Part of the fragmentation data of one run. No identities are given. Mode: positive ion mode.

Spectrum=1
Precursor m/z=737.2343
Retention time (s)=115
    m/z (Th)         Int.
-------------------------
     185.081         1982
     221.167          684
     237.036          701
     257.102          974
     258.149          598
     259.066         1077
     351.118          889
     363.138          649
     366.158          598
     372.148          598
     409.138          598
     498.148        10000
     498.653         4307
     499.161          957
     501.158         2666
     501.677          752
     502.148          649
     517.117          889

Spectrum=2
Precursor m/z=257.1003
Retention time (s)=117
    m/z (Th)         Int.
-------------------------
     133.052          601
     137.059          737
     139.008          523
     143.070          504
     153.090          659
     180.075          523
     196.104          950
     199.027         1066
     219.159          659
     220.154          659
     220.764          756
     221.154         1182
     229.075          562
     232.052          659
     239.123          504
     241.105          504
     247.106         1473
     257.100        10000

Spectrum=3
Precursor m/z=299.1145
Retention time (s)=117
    m/z (Th)         Int.
-------------------------
     105.068         1016
     138.095         1099
     153.090         1016
     167.061         1511
     179.036         1236
     183.064         1236
     185.078         1318
     194.056         1868
     197.080         1483
     203.108         1236
     209.082         1208
     232.045         1181
     259.073         1208
     268.071        10000
     277.071         2803
     297.116         1951
     297.171         3955
     299.110         2362

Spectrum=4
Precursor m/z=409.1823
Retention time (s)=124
    m/z (Th)         Int.
-------------------------
     101.058          573
     139.054          541
     160.059          462
     163.067          589
     181.047          478
     197.983          589
     209.078          669
     210.091          478
     223.093         1226
     251.118          621
     255.116          494
     278.165         1130
     279.074          653
     365.145          605
     368.233          541
     392.193          637
     407.200          701
     409.183        10000

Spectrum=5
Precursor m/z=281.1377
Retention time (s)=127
    m/z (Th)         Int.
-------------------------
      97.065          465
     104.115          405
     118.084          375
     119.092          390
     125.051          600
     147.083          465
     149.063          630
     163.077          495
     165.096          495
     177.138          450
     186.064          450
     192.055          435
     193.083          585
     199.068          450
     211.093          420
     225.111          480
     263.056          390
     281.136        10000

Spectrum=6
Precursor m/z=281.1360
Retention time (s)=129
    m/z (Th)         Int.
-------------------------
      94.067          450
     105.066          424
     120.078          694
     131.086          347
     135.092          360
     149.097          399
     154.085          321
     157.082          386
     159.094          360
     165.047          334
     183.026          386
     194.084          347
     204.039          321
     230.020          424
     245.153          347
     259.014          373
     265.135          758
     281.137        10000

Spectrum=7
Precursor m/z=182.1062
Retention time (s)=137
    m/z (Th)         Int.
-------------------------
      85.066         1266
      99.050         3066
     105.046         1799
     107.045         2065
     109.028         1333
     112.992         2065
     119.088         3599
     123.012         1467
     123.072         2200
     128.042         1666
     128.061         6665
     130.029         2200
     135.005         1467
     140.057         2599
     146.040         1866
     165.094         3199
     180.072         2333
     182.109        10000

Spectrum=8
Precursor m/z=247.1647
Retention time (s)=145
    m/z (Th)         Int.
-------------------------
      81.084         1123
      83.087          963
      85.039         1069
      95.048          829
     103.040          883
     115.050         1738
     157.086         1818
     167.114         1096
     172.135         1096
     175.097         1310
     185.119         1203
     211.135         1471
     213.117         1604
     215.139         1631
     229.117         1310
     229.148          909
     231.119         1177
     247.166        10000

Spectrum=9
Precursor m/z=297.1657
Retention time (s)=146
    m/z (Th)         Int.
-------------------------
      81.070          266
     131.048          238
     133.062          429
     140.042          218
     146.043          347
     163.064          259
     168.112          211
     175.111          368
     201.120          225
     209.117          273
     214.129          211
     225.093          225
     257.075          232
     279.133          450
     279.166          293
     281.145          252
     295.155          477
     297.168        10000

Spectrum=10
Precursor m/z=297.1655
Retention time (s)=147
    m/z (Th)         Int.
-------------------------
      99.044          307
     107.084          346
     123.043          423
     123.083          392
     131.048          653
     132.058          569
     133.067         1252
     139.077          515
     177.087          354
     211.074          346
     217.090          684
     225.085          346
     278.128          331
     279.123          684
     279.153         1506
     280.156          346
     295.157          669
     297.167        10000

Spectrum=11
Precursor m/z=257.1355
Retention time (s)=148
    m/z (Th)         Int.
-------------------------
      92.053         1115
     102.065         1047
     109.067         1588
     111.080         2129
     127.075         1487
     141.018         1250
     142.069         1351
     161.129         1081
     164.060         1317
     165.092         1216
     184.141         1284
     207.140         1317
     218.853         1014
     221.117         1588
     238.121         1317
     239.133         1453
     244.031         1284
     257.138        10000

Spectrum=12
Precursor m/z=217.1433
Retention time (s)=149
    m/z (Th)         Int.
-------------------------
      89.061          705
      95.085         1073
     113.100          873
     123.081          906
     125.094          873
     130.050         1443
     137.097          873
     144.044         1376
     153.126         1073
     155.073          906
     167.012         1007
     170.069         1007
     170.090         1241
     180.946          738
     183.103          705
     199.095         1275
     209.033         1443
     217.141        10000

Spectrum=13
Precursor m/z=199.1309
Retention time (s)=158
    m/z (Th)         Int.
-------------------------
      91.058          847
     123.047         1030
     125.025          709
     129.067          824
     131.001          572
     140.047         1144
     141.049          938
     141.094          595
     153.093          892
     154.054          549
     155.070          892
     155.101          572
     158.053          663
     180.078          549
     181.054          572
     181.131          618
     190.103          755
     199.130        10000

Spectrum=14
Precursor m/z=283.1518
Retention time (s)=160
    m/z (Th)         Int.
-------------------------
      99.044          679
     101.061          556
     111.082          634
     121.025          856
     123.042         9590
     153.091          756
     156.013          945
     165.090         1135
     167.073         1379
     167.107          679
     205.122          590
     207.093         1079
     208.101          534
     223.098          512
     225.114         1547
     265.140         1312
     281.133          979
     283.152        10000

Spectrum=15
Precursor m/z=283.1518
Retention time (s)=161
    m/z (Th)         Int.
-------------------------
     123.042        10000
     137.093          579
     139.036          638
     141.046          591
     156.008          934
     165.094         1194
     167.068         2045
     180.076          638
     197.116          615
     207.097         1620
     225.115         1785
     247.168          780
     251.086          579
     265.141         2837
     266.145          733
     281.135         1360
     281.172         1005
     283.152         7778

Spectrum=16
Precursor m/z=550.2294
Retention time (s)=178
    m/z (Th)         Int.
-------------------------
     106.029         1398
     123.080         1664
     124.039         3560
     193.124         1381
     235.099         1165
     247.132         2546
     250.072         2180
     265.146        10000
     266.143         1398
     267.156         1498
     268.082         9517
     307.154         5342
     309.168         1548
     351.178         1132
     365.185         1431
     532.215         2196
     547.179         1830
     550.233         7070

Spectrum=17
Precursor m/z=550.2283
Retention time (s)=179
    m/z (Th)         Int.
-------------------------
     106.028         1649
     124.038         1855
     187.108         1993
     247.133         2096
     265.144         7559
     266.144         1959
     267.156         3677
     268.082        10000
     269.086         2234
     283.147         1753
     286.091         2612
     289.138         1649
     307.153         5327
     309.168         2578
     310.165         1787
     547.182         1855
     548.169         1753
     550.229         3953

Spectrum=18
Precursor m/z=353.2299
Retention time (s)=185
    m/z (Th)         Int.
-------------------------
      85.063          122
     108.082           91
     121.084          155
     136.105          112
     139.077           98
     167.104          112
     181.054          112
     183.098          110
     191.106           96
     193.124          110
     211.135          115
     252.119           98
     267.158          103
     315.209          110
     335.222          731
     351.177         1813
     351.216         2062
     353.231        10000

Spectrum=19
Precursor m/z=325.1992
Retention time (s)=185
    m/z (Th)         Int.
-------------------------
      99.042          268
     109.066          239
     135.080          314
     137.059          189
     143.076          201
     151.077          289
     155.065          293
     163.076          201
     167.099          239
     181.049          608
     183.111          205
     265.145          201
     273.183          189
     281.118          205
     289.179          210
     291.190          268
     323.181         1510
     325.198        10000

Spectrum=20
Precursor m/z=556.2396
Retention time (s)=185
    m/z (Th)         Int.
-------------------------
      93.073          732
     124.040         1947
     127.043          768
     165.052          750
     167.112          947
     208.143          696
     235.132         1071
     244.060          750
     250.067         1375
     268.086        10000
     269.082         2179
     383.172         1161
     387.282          875
     535.313          947
     553.232          947
     553.331         2769
     554.304         1071
     556.237         8911

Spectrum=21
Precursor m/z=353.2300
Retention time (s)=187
    m/z (Th)         Int.
-------------------------
      85.065          236
     125.059          223
     125.095          240
     127.076          296
     141.092          202
     185.125          159
     193.127          232
     205.084          236
     207.096          146
     237.111          489
     268.116          210
     287.073          180
     295.154          176
     335.222         1437
     336.225          244
     351.177         2148
     351.214         2410
     353.229        10000

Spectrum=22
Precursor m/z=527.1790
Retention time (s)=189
    m/z (Th)         Int.
-------------------------
     125.063          276
     153.054          402
     155.069          210
     181.050        10000
     182.052          950
     185.082         1573
     199.058          737
     325.091          641
     343.103         1153
     344.105          214

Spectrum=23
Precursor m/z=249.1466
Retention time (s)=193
    m/z (Th)         Int.
-------------------------
      86.065          192
      97.070          245
     121.065          192
     127.076          199
     143.047          284
     145.104          399
     149.013          414
     154.070          253
     157.017          222
     173.100          291
     183.077          199
     191.035          222
     191.109          207
     197.052          192
     227.071          207
     230.150          314
     241.129          245
     249.145        10000

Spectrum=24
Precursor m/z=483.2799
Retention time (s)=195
    m/z (Th)         Int.
-------------------------
      87.045         1482
      89.060         9526
     133.087        10000
     137.062         1582
     144.075         2795
     155.100         2896
     163.113         1750
     166.090         5557
     177.115         6699
     188.102         3804
     199.125         3132
     210.118         2896
     221.142         4175
     232.131         3367
     303.169         1549
     480.264         1919
     481.244         6567
     481.286         8184

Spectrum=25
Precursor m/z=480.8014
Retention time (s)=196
    m/z (Th)         Int.
-------------------------
      89.061         8213
     124.081         2258
     133.087         9355
     144.073         4546
     155.099         1965
     166.089         3931
     177.111         3755
     188.104         2522
     199.129         2961
     210.110         2112
     221.137         4370
     243.153         3313
     283.182         1995
     379.216         1613
     419.197         1671
     425.252         1730
     478.242         2786
     479.253        10000

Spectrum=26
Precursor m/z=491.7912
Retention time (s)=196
    m/z (Th)         Int.
-------------------------
      89.061         8126
     109.105         3595
     133.087         9276
     144.079        10000
     166.087         4170
     188.103         9349
     221.129         3955
     232.131         4028
     249.147         3236
     265.144         4459
     267.158         4675
     277.143         5321
     307.156         3380
     472.272         3236
     483.281         8057
     489.218         3165
     489.258         3955
     491.792         3740

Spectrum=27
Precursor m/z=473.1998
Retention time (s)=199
    m/z (Th)         Int.
-------------------------
     137.081          464
     163.114          627
     170.088          501
     211.079          476
     247.129          664
     247.155          526
     249.146         4500
     250.153          689
     251.127          489
     307.191          627
     376.226          501
     411.197          789
     423.260          564
     432.260          501
     471.206          677
     471.227          752
     471.277          890
     473.201        10000

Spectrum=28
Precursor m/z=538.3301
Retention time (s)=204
    m/z (Th)         Int.
-------------------------
      89.060         9335
     102.068         2478
     121.103         2388
     124.082         3053
     133.087         8185
     137.059         2787
     155.103         7830
     177.112         8010
     217.149         2478
     247.084         5087
     265.164         4158
     278.144         2478
     287.148         3760
     297.166         2655
     519.318         2743
     535.242         2432
     535.295        10000
     536.293         4379

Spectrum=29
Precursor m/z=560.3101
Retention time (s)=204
    m/z (Th)         Int.
-------------------------
      89.060         1847
     133.084         2798
     151.040         1133
     155.108         1664
     177.110         2450
     221.142         1097
     233.070         1005
     249.147         1298
     293.171          987
     335.183         1572
     337.201         1024
     349.196         1298
     503.332         1078
     549.323         2358
     557.305         1152
     557.813          933
     558.348         1353
     560.312        10000

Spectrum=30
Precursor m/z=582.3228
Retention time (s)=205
    m/z (Th)         Int.
-------------------------
      89.063          701
     133.084          894
     184.075         2317
     210.112          916
     293.172         1088
     307.102          787
     309.169          776
     320.185          797
     353.157         1013
     357.134          938
     571.325         1649
     571.833          701
     579.320         1531
     579.348         1746
     579.812         1282
     579.840         1121
     580.344         2080
     582.323        10000

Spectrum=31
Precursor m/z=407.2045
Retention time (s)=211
    m/z (Th)         Int.
-------------------------
      81.072          403
     143.084          396
     188.099          396
     193.086          412
     207.100          500
     225.107          557
     234.120          476
     251.126         1356
     252.128          662
     278.133          428
     291.145          557
     293.126          436
     352.228          460
     389.191          500
     405.192         1356
     405.229         1299
     405.680          379
     407.208        10000

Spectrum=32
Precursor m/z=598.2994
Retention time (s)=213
    m/z (Th)         Int.
-------------------------
     124.995          292
     167.092          305
     181.048          375
     184.074        10000
     185.077         1014
     200.000          327
     265.138          285
     283.191          327
     291.156          368
     351.212          340
     429.162          327
     481.274          507
     483.185          347
     578.286          410
     579.335          312
     595.350         3501
     596.349         1937
     598.301         9131

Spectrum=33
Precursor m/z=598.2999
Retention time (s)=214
    m/z (Th)         Int.
-------------------------
      86.099          229
     124.999          367
     153.091          207
     184.073        10000
     185.053          216
     185.080          496
     239.124          211
     249.150          207
     317.140          211
     323.181          298
     337.195          250
     379.180          267
     387.198          207
     595.340         1553
     596.346          457
     598.299         6914

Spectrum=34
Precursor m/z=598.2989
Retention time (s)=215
    m/z (Th)         Int.
-------------------------
      86.099          430
     125.000          884
     155.103          350
     181.046          653
     183.096          390
     184.073        10000
     185.078          772
     259.081          358
     299.110          788
     321.167          358
     323.179          963
     339.175          581
     435.246          382
     438.256          621
     481.288          366
     595.346         2700
     596.358          900
     598.299         7993

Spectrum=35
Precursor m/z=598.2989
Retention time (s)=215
    m/z (Th)         Int.
-------------------------
     125.002          721
     167.071          507
     184.074        10000
     185.079         1033
     251.166          546
     299.116         1101
     319.152          439
     325.138          439
     335.182          624
     337.213          741
     539.314          673
     579.335          624
     595.313         1130
     595.352         3987
     596.271          692
     596.308          936
     596.352         1199
     598.300         6479

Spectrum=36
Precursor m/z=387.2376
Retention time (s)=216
    m/z (Th)         Int.
-------------------------
      95.085         2029
     111.079         1619
     147.116          822
     165.088         1111
     223.130         1014
     235.123          918
     249.108          845
     276.130          894
     298.143         1063
     299.205         1281
     305.083         1014
     317.212          942
     350.201          845
     351.212         1063
     362.967          894
     371.176         1281
     385.293          870
     387.236        10000

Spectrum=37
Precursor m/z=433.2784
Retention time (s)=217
    m/z (Th)         Int.
-------------------------
     121.028          405
     149.097          767
     167.071          543
     194.098          426
     245.141          586
     249.142          394
     276.143          426
     287.153         1171
     289.149          405
     333.146          533
     375.218         1256
     377.230          980
     413.251          468
     417.262          991
     431.174          511
     431.212         1182
     431.243         1682
     433.277        10000

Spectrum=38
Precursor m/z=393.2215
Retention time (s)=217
    m/z (Th)         Int.
-------------------------
     123.115          415
     125.097          424
     135.080          477
     153.094          486
     171.105          406
     171.124          654
     175.116          804
     181.051          433
     201.130          398
     215.144          504
     239.090          398
     251.117          592
     373.191          698
     375.258          486
     376.218          574
     377.230          424
     391.207         8057
     393.224        10000

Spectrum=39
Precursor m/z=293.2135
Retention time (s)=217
    m/z (Th)         Int.
-------------------------
     105.067         4726
     119.084         4659
     125.086         2838
     127.114         3580
     157.047         8507
     175.146         5945
     193.159         2770
     203.091         8778
     207.142         3445
     209.118        10000
     211.171         4659
     212.108         3714
     215.135         2703
     241.118         3714
     275.201         8579
     277.216         3108
     291.159         7161
     293.215         3175

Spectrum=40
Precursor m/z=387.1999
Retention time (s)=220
    m/z (Th)         Int.
-------------------------
     109.065         5866
     125.095        10000
     127.074         5600
     127.110         5999
     135.090         6536
     149.096         6669
     151.111         9602
     154.089         5199
     181.126         5733
     208.073         5866
     211.133         6934
     227.130         5733
     252.083         5733
     335.225         8799
     337.212         6403
     351.218         7067
     369.228         8002
     385.218         8002

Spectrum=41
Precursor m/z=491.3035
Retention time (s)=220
    m/z (Th)         Int.
-------------------------
     121.103         4094
     123.078         6064
     124.082         7402
     133.085         4487
     139.074         5987
     149.096         3938
     153.087         3466
     169.087         3938
     177.118         4252
     189.126         8427
     295.109         3387
     315.200         7244
     411.219         4333
     449.251         3701
     457.290         3466
     473.252         3780
     475.302         4568
     489.240        10000

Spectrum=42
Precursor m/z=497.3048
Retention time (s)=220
    m/z (Th)         Int.
-------------------------
      89.057         2246
     107.088         1348
     144.075         2006
     151.117         1497
     183.102         1348
     189.126         1857
     207.036         1407
     211.115         1647
     267.157         1797
     296.143         1288
     337.168         1587
     427.328         1288
     494.272         4131
     494.319         2366
     495.196         1616
     495.287        10000
     495.337         3442
     497.302         1707

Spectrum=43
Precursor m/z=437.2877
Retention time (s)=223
    m/z (Th)         Int.
-------------------------
      99.044          127
     101.061          176
     141.092          148
     153.090          192
     187.105          158
     233.154          133
     281.114          133
     317.172          136
     377.231          322
     393.230          176
     405.243          136
     417.245          161
     421.234          164
     421.269          139
     435.236         2325
     435.273         2966
     435.328          133
     437.287        10000

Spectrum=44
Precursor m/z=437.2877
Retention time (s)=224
    m/z (Th)         Int.
-------------------------
     165.094          198
     179.109          156
     211.138          163
     225.120          163
     267.158          207
     283.154          204
     335.183          217
     349.204          156
     377.198          191
     401.268          217
     417.257          185
     419.244          175
     420.274          223
     421.265          233
     433.490          150
     435.238         3555
     435.268         2903
     437.287        10000

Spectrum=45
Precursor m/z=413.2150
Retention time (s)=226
    m/z (Th)         Int.
-------------------------
      99.081          713
     125.096         1356
     127.074          731
     143.107          696
     149.095          731
     163.078          817
     167.068          782
     167.109          661
     187.130          939
     207.102          782
     267.160          817
     277.213         1078
     299.150          852
     343.228          696
     379.261          852
     393.261         1860
     411.221          678
     413.214        10000

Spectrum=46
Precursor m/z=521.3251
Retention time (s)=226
    m/z (Th)         Int.
-------------------------
     117.061         1034
     123.086         1133
     135.082         1034
     149.094         1429
     175.111         1232
     249.154         1060
     251.164         1109
     267.161         1453
     277.186         1404
     293.137         1380
     293.175         1577
     294.168         1158
     337.180         1034
     358.228         1060
     407.266         1257
     459.274         1010
     483.307         1060
     519.299        10000

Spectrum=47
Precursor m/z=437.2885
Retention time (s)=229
    m/z (Th)         Int.
-------------------------
     127.078          142
     127.109           92
     137.095          101
     177.087          114
     197.089          107
     249.149           97
     275.145          167
     321.166          111
     335.180          145
     377.234           97
     403.214          104
     417.261          224
     419.239          121
     419.275          304
     434.255          114
     435.240         1158
     435.268         1572
     437.287        10000

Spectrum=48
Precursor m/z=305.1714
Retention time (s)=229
    m/z (Th)         Int.
-------------------------
      81.067          623
     135.077          773
     149.131          641
     175.067          887
     197.053          641
     205.006          623
     221.156          830
     226.047          792
     226.121          981
     227.060          641
     227.104          660
     248.124          623
     261.101          830
     269.209          698
     288.160          717
     289.174          887
     289.212          679
     305.173        10000

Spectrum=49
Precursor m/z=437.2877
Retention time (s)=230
    m/z (Th)         Int.
-------------------------
      85.065          141
     125.086          120
     143.109          127
     147.118          135
     201.126          135
     209.080          147
     217.138          129
     275.149          156
     287.198          104
     321.165          150
     322.171          131
     377.230          108
     385.273          104
     419.275          586
     423.201          116
     434.266          133
     435.272         3552
     437.288        10000

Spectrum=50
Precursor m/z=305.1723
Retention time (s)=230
    m/z (Th)         Int.
-------------------------
      99.046          620
     107.088          682
     137.096          620
     147.120          744
     152.110          579
     159.117          640
     165.092          599
     169.126          764
     185.118          620
     214.109          682
     222.113          785
     225.045          682
     225.152          682
     249.140          868
     255.108          640
     272.118          640
     303.165         1013
     305.172        10000

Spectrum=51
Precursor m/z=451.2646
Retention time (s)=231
    m/z (Th)         Int.
-------------------------
     105.067          282
     127.114          291
     141.095          332
     217.145          475
     235.092          309
     245.141          336
     249.145          520
     335.183         1927
     336.185          453
     349.198          350
     377.193          444
     393.226          919
     415.248          435
     433.254          462
     448.297          305
     449.250         4644
     449.291         1783
     451.264        10000

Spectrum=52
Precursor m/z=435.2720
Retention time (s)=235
    m/z (Th)         Int.
-------------------------
     157.095          193
     161.093          172
     227.129          304
     231.124          193
     245.140          262
     251.122          146
     319.150          153
     335.191          181
     377.191          160
     377.224          186
     401.212          257
     417.250          176
     418.265          283
     419.245          227
     419.278          241
     433.219          661
     433.254         1473
     435.271        10000

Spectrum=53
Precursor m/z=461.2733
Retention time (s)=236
    m/z (Th)         Int.
-------------------------
     125.095         2637
     189.112         3847
     191.108         2857
     212.139         3738
     217.143         3516
     227.144         3133
     231.172         2857
     245.135         5328
     275.147         5496
     302.161         3461
     389.253        10000
     407.244         4395
     425.245         3242
     427.268         3242
     443.239         3793
     445.245         8957
     459.185         2637
     459.242         6320

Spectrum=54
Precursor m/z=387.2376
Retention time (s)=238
    m/z (Th)         Int.
-------------------------
      97.101         1132
     109.104          720
     125.096         1592
     139.080          625
     163.118          566
     171.108         1285
     181.112          637
     184.076          625
     189.114         1698
     289.178          602
     367.249          707
     369.210          660
     369.236          931
     371.208         1155
     385.191          979
     385.223          837
     385.260         1946
     387.239        10000

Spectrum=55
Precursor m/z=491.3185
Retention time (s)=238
    m/z (Th)         Int.
-------------------------
      95.051          415
     137.058          496
     145.100          478
     147.115          379
     158.071          415
     165.089          451
     237.142          406
     245.138          415
     330.148          478
     363.223          379
     393.202          451
     399.244          424
     453.252          370
     471.255          604
     488.271          424
     489.244         1821
     489.290         1046
     491.319        10000

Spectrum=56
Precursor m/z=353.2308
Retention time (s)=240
    m/z (Th)         Int.
-------------------------
     109.061          238
     123.082          288
     125.098          230
     161.099          230
     166.085          247
     183.061          411
     184.073          485
     199.151          230
     210.124          230
     257.062          271
     268.070          238
     269.187          271
     298.176          263
     323.134          403
     326.143          279
     333.214          296
     351.211         1594
     353.233        10000

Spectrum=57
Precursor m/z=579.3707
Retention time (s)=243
    m/z (Th)         Int.
-------------------------
     101.025          758
     125.095         1469
     143.101          864
     168.077          697
     179.106          682
     184.075         1243
     233.152          697
     249.147         1030
     267.157         1303
     268.134         1106
     279.154          712
     421.255          925
     463.268         2500
     465.277         1061
     523.314         1182
     563.316          894
     576.322         1500
     577.330        10000

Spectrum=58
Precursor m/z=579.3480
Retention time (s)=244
    m/z (Th)         Int.
-------------------------
     125.098          425
     133.098          371
     249.151          603
     267.164          487
     305.176          456
     351.220          394
     353.195          425
     363.209          394
     379.201          441
     381.225          820
     413.197          433
     463.264          820
     465.288          549
     505.339          619
     521.311          735
     576.316          673
     577.331         6460
     579.352        10000

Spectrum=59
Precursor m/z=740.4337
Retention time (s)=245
    m/z (Th)         Int.
-------------------------
     184.074        10000
     369.200          634
     370.181          518
     395.216          461
     403.269          611
     433.220          968
     435.241          507
     465.217          553
     577.246          472
     594.987          530
     706.314          541
     722.416          472
     723.402          449
     737.326          461
     737.445          634
     738.403          760
     738.439          956
     740.435         5532

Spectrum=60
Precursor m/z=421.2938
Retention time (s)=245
    m/z (Th)         Int.
-------------------------
      97.101          671
      99.044          995
     123.041          468
     125.062          492
     147.110          468
     153.091          551
     161.095          720
     175.102          480
     177.131          671
     203.106          468
     240.140          695
     253.111          587
     266.180          492
     269.180          551
     361.153          540
     404.251          492
     419.244        10000
     421.292         7480

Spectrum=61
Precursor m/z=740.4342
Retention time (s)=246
    m/z (Th)         Int.
-------------------------
     184.074        10000
     185.075          423
     289.131          443
     407.252          614
     409.220          634
     411.236          674
     415.217          423
     417.230          493
     419.223          524
     431.232          594
     433.259          584
     450.260          433
     519.822          504
     722.434          524
     737.400          765
     737.452          685
     738.434         1068
     740.437         9810

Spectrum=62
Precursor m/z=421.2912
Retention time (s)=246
    m/z (Th)         Int.
-------------------------
      85.065          903
      95.082          710
     119.085          726
     125.096          823
     207.145          597
     216.128          613
     219.140         1049
     260.132          839
     263.117          742
     281.145          629
     299.241          581
     327.191          613
     369.283          742
     401.272          952
     419.165          823
     419.199         3049
     419.242        10000
     421.294         7305

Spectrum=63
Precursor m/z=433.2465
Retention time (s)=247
    m/z (Th)         Int.
-------------------------
      97.101         1503
     107.086          312
     125.096         2365
     126.097          381
     135.080          345
     153.092          488
     171.102         1144
     189.112         2385
     227.127         7119
     228.131          736
     245.138        10000
     246.143          869
     397.222         2198
     398.238          421
     415.234         5415
     416.236          554
     431.203          411
     431.245          782

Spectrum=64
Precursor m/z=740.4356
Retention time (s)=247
    m/z (Th)         Int.
-------------------------
     141.094          437
     184.074        10000
     185.080         1227
     257.109          559
     259.087          450
     275.127          753
     291.162          437
     309.191          462
     335.219          948
     347.167          474
     446.171          583
     455.222          668
     471.195          996
     509.306          437
     524.223          437
     737.420          911
     738.447          729
     740.432         6235

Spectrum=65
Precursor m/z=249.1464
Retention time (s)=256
    m/z (Th)         Int.
-------------------------
      81.069          748
     107.088         1357
     119.086          637
     121.064          693
     129.048         1191
     143.083          776
     159.115         1302
     164.075          859
     165.090          637
     167.109          803
     190.103          831
     203.143         1080
     204.109          720
     204.183          693
     229.116         1080
     233.091          637
     245.066          748
     249.146        10000

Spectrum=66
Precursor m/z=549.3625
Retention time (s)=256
    m/z (Th)         Int.
-------------------------
      95.084          442
     101.059          333
     165.089          415
     184.075          693
     191.106          367
     205.119          367
     233.114          394
     247.100          401
     307.186          347
     335.180          442
     432.246          347
     433.236          333
     449.251          523
     491.260          333
     531.300          374
     546.317          353
     547.357         4412
     549.362        10000

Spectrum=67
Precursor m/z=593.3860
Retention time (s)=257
    m/z (Th)         Int.
-------------------------
      99.046          710
     147.078          565
     156.014          590
     167.108          830
     195.103          891
     223.133          710
     247.082          554
     265.141          734
     267.153          830
     353.209          554
     379.205          963
     419.242          565
     477.248          565
     575.324          698
     590.309          770
     590.348         1263
     591.337         4211
     593.381        10000

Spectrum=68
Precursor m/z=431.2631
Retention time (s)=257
    m/z (Th)         Int.
-------------------------
     102.061          472
     121.103          346
     137.089          370
     145.102          441
     149.098          410
     155.105          323
     187.112          354
     205.122          606
     245.140          433
     249.107          331
     277.144          433
     394.275          362
     411.234          441
     411.271          591
     415.227          441
     429.224          819
     429.257          834
     431.260        10000

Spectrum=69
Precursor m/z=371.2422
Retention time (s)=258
    m/z (Th)         Int.
-------------------------
      99.041         1012
     109.102          875
     123.085         1070
     125.098         1459
     155.109         2627
     167.110         1168
     173.113         1498
     195.137          973
     199.133         2198
     211.132         1926
     229.141         6187
     230.142          856
     277.229         1245
     351.245          778
     353.230         3872
     354.233         1148
     369.225         2393
     371.239        10000

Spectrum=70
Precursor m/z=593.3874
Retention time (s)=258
    m/z (Th)         Int.
-------------------------
     175.112          605
     193.118          900
     221.155          522
     245.139          706
     267.154          605
     323.148          496
     323.182          572
     375.203          547
     379.209          698
     401.217          639
     419.249          538
     437.239          496
     477.287          513
     590.332          580
     590.376          580
     591.311         4097
     591.348         2069
     593.384        10000

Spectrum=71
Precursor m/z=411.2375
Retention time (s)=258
    m/z (Th)         Int.
-------------------------
      83.052          688
     117.086          670
     125.105          723
     135.077          635
     147.115          793
     149.097          706
     151.114          793
     169.079          635
     195.102          864
     195.131          829
     209.158          652
     243.084          706
     357.272          882
     375.286          759
     393.260          847
     409.226         1376
     409.259         1182
     411.236        10000

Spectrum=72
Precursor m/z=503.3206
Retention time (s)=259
    m/z (Th)         Int.
-------------------------
     116.074          529
     125.091          793
     143.106          554
     184.111          642
     207.096          680
     245.137          731
     273.153          516
     299.148          529
     345.228          718
     355.178          579
     447.316          831
     483.260          869
     483.344          793
     487.298          655
     487.346          655
     501.278         1713
     501.317         1083
     503.313        10000

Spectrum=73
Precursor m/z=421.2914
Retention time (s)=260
    m/z (Th)         Int.
-------------------------
     109.070          521
     123.045          473
     137.092          533
     143.106          606
     163.111          667
     240.092          412
     248.117          412
     249.165          533
     250.144          412
     331.201          473
     361.241         1188
     362.235          728
     389.197          449
     401.255         1394
     403.285         1746
     419.243         9404
     419.275         7539
     421.293        10000

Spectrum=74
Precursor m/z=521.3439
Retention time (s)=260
    m/z (Th)         Int.
-------------------------
     109.102          322
     139.079          356
     157.100          342
     179.109          389
     184.071          517
     188.101          342
     189.114          322
     211.167          349
     251.125          490
     251.159          564
     317.172          369
     363.216          651
     501.321          483
     505.344          477
     518.289          839
     519.299         5728
     519.323         6294
     521.344        10000
